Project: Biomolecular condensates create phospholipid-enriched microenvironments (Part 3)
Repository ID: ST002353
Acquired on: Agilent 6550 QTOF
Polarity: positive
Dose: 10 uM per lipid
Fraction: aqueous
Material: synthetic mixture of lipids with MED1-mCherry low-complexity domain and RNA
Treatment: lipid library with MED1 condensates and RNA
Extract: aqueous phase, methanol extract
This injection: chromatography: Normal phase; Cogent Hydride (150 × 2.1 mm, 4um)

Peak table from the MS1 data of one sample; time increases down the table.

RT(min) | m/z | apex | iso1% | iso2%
6.50 | 300.290 | 2.7e4 | - | -
6.55 | 312.192 | 1.8e4 | - | -
6.60 | 317.056 | 2.1e4 | - | -
6.64 | 302.197 | 2.0e4 | - | -
6.72 | 312.191 | 1.9e4 | - | -
6.83 | 604.354 | 4.1e4 | - | -
6.83 | 1256.902 | 1.9e4 | - | -
6.98 | 623.454 | 4.6e4 | 74 | -
7.00 | 249.108 | 3.8e4 | - | -
7.08 | 173.092 | 2.4e4 | - | -
7.15 | 609.146 | 4.1e4 | - | -
7.18 | 901.237 | 4.0e4 | - | -
7.25 | 648.380 | 3.7e4 | - | -
7.28 | 645.467 | 4.8e4 | 74 | -
7.32 | 331.260 | 3.0e4 | - | -
7.33 | 351.154 | 2.2e4 | - | -
7.50 | 166.087 | 4.2e4 | - | -
7.61 | 182.081 | 3.7e4 | - | -
7.64 | 692.407 | 2.9e4 | - | -
7.70 | 143.118 | 1.5e4 | - | -
7.73 | 427.389 | 3.7e4 | - | -
7.73 | 321.315 | 1.8e4 | - | -
7.75 | 372.078 | 1.6e4 | - | -
7.75 | 609.147 | 1.3e4 | - | -
7.79 | 331.054 | 2.5e4 | - | -
7.81 | 689.493 | 4.0e4 | 70 | -
7.83 | 198.150 | 1.2e4 | - | -
7.83 | 128.058 | 1.0e4 | - | -
7.84 | 943.225 | 1.7e4 | - | -
7.86 | 176.093 | 2.8e4 | - | -
7.86 | 272.080 | 2.4e4 | - | -
7.88 | 148.097 | 4.7e4 | - | -
7.88 | 399.358 | 4.4e4 | 28 | -
7.88 | 259.131 | 2.2e4 | - | -
7.91 | 275.111 | 2.6e4 | - | -
7.91 | 253.133 | 1.8e4 | - | -
7.91 | 565.084 | 1.7e4 | - | -
7.91 | 270.157 | 1.4e4 | - | -
7.93 | 629.153 | 3.5e4 | 27 | -
7.93 | 86.096 | 1.1e4 | - | -
7.96 | 442.282 | 1.3e4 | - | -
7.96 | 241.182 | 1.1e4 | - | -
7.96 | 171.138 | 9.2e3 | - | -
7.98 | 127.073 | 4.2e4 | - | -
7.99 | 267.159 | 1.3e4 | - | -
7.99 | 196.170 | 1.2e4 | - | -
8.01 | 226.189 | 1.7e4 | - | -
8.01 | 224.165 | 1.1e4 | - | -
8.03 | 736.433 | 1.9e4 | - | -
8.03 | 560.096 | 1.3e4 | - | -
8.06 | 711.506 | 2.7e4 | 72 | -
8.06 | 403.085 | 1.7e4 | - | -
8.06 | 179.020 | 1.2e4 | - | -
8.08 | 301.141 | 1.2e4 | - | -
8.09 | 362.059 | 2.9e4 | - | -
8.11 | 102.055 | 3.1e4 | - | -
8.11 | 208.047 | 2.2e4 | - | -
8.11 | 144.066 | 1.6e4 | - | -
8.11 | 168.102 | 1.2e4 | - | -
8.14 | 130.050 | 3.8e4 | - | -
8.14 | 230.064 | 3.6e4 | - | -
8.16 | 424.270 | 2.7e4 | - | -
8.16 | 86.096 | 2.1e4 | - | -
8.16 | 393.058 | 1.3e4 | - | -
8.16 | 456.296 | 1.2e4 | - | -
8.18 | 425.288 | 1.7e4 | - | -
8.18 | 442.282 | 1.7e4 | - | -
8.18 | 327.210 | 9.1e3 | - | -
8.21 | 747.535 | 4.2e4 | 79 | -
8.21 | 121.051 | 2.1e4 | - | -
8.24 | 309.173 | 1.2e4 | - | -
8.26 | 317.083 | 3.7e4 | - | -
8.27 | 240.232 | 1.9e4 | - | -
8.27 | 102.091 | 1.5e4 | - | -
8.27 | 222.148 | 1.2e4 | - | -
8.27 | 250.144 | 1.1e4 | - | -
8.27 | 657.367 | 9.8e3 | - | -
8.27 | 229.143 | 8.4e3 | - | -
8.27 | 250.181 | 7.9e3 | - | -
8.29 | 323.185 | 1.2e4 | - | -
8.31 | 764.136 | 1.6e4 | - | -
8.31 | 337.063 | 1.1e4 | - | -
8.32 | 122.081 | 3.9e4 | - | -
8.32 | 269.211 | 1.5e4 | - | -
8.32 | 229.119 | 9.5e3 | - | -
8.32 | 339.230 | 8.1e3 | - | -
8.34 | 347.183 | 4.4e4 | 25 | -
8.34 | 177.088 | 3.5e4 | - | -
8.34 | 319.138 | 2.9e4 | - | -
8.34 | 332.184 | 2.4e4 | - | -
8.34 | 314.183 | 2.3e4 | - | -
8.34 | 733.520 | 1.6e4 | 82 | -
8.34 | 297.241 | 1.2e4 | - | -
8.34 | 64.015 | 1.0e4 | - | -
8.34 | 176.103 | 8.5e3 | - | -
8.36 | 153.064 | 1.3e4 | - | -
8.36 | 309.206 | 1.2e4 | - | -
8.36 | 200.053 | 8.9e3 | - | -
8.36 | 359.184 | 8.7e3 | - | -
8.37 | 365.244 | 7.4e3 | - | -
